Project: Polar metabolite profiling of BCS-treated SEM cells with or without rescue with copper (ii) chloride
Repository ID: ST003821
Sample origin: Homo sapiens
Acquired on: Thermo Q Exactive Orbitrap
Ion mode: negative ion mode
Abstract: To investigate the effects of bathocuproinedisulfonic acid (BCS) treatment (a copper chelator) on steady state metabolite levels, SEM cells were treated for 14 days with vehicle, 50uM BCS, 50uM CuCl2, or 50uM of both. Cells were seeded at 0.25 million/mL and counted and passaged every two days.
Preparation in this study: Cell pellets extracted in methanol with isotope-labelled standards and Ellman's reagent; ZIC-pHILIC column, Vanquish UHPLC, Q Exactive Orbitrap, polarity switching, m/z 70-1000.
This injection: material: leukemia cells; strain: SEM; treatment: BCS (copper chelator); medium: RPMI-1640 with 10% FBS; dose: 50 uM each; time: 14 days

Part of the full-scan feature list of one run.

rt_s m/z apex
678 249.062 5.3e5
678 154.012 5.2e5
678 88.040 4.9e5
678 249.025 3.9e5
678 367.064 3.0e5
678 234.062 1.4e5
678 135.971 1.3e5
678 389.036 1.3e5
678 307.031 1.3e5
678 706.005 1.2e5
678 349.055 1.1e5
678 333.056 9.9e4
678 180.023 9.9e4
678 231.015 9.7e4
679 247.046 9.2e5
680 127.004 3.5e5
680 74.991 1.5e5
680 391.089 1.3e5
680 294.995 1.2e5
680 189.041 1.2e5
680 183.103 1.1e5
680 192.023 1.0e5
680 231.051 9.6e4
681 221.030 6.6e5
681 197.018 4.5e5
681 259.022 1.7e5
681 188.982 1.2e5
681 169.051 1.1e5
683 275.041 9.8e5
683 78.959 1.5e5
684 257.030 4.5e5
684 185.046 2.1e5
684 237.004 1.3e5
684 243.015 1.0e5
685 341.073 9.9e5
685 276.044 1.3e5
686 315.036 2.4e5
687 334.010 2.5e5
687 299.953 1.3e5
687 337.022 1.3e5
688 335.007 9.5e5
689 201.004 1.3e6
689 173.009 4.0e5
689 178.983 3.4e5
689 222.972 1.7e5
689 119.003 1.0e5
689 177.986 9.9e4
689 378.927 9.8e4
690 303.084 7.2e5
690 246.990 5.1e5
690 300.950 4.5e5
690 72.993 3.3e5
690 184.986 2.7e5
690 285.073 2.6e5
690 365.017 2.5e5
690 277.001 2.5e5
690 293.032 2.0e5
690 140.981 1.4e5
690 245.994 1.4e5
690 263.022 1.3e5
690 307.011 1.2e5
692 319.012 9.9e4
692 291.036 9.2e5
692 201.041 2.3e5
692 291.017 1.2e5
693 303.036 2.4e5
693 116.983 1.1e5
695 292.039 1.0e5
695 407.084 2.4e5
695 183.030 1.5e5
696 438.014 1.8e5
696 139.040 1.4e5
696 402.012 1.0e5
696 119.035 9.7e4
698 335.043 5.3e5
698 333.047 2.1e5
698 343.031 1.8e5
698 334.047 1.2e5
698 235.046 9.7e4
698 317.052 3.0e5
698 168.981 2.8e5
698 351.057 1.4e5
698 265.057 1.3e5
698 213.041 1.1e5
698 153.092 9.6e4
699 172.958 6.7e5
699 177.019 2.2e5
699 258.921 1.9e5
699 170.994 1.7e5
699 345.047 1.6e5
699 154.015 1.6e5
699 276.932 1.1e5
699 220.025 1.0e5
699 143.035 9.6e4
701 403.052 2.0e5
701 279.036 9.7e5
701 305.051 8.2e5
701 221.009 4.9e5
701 357.047 1.4e5
701 312.008 1.3e5
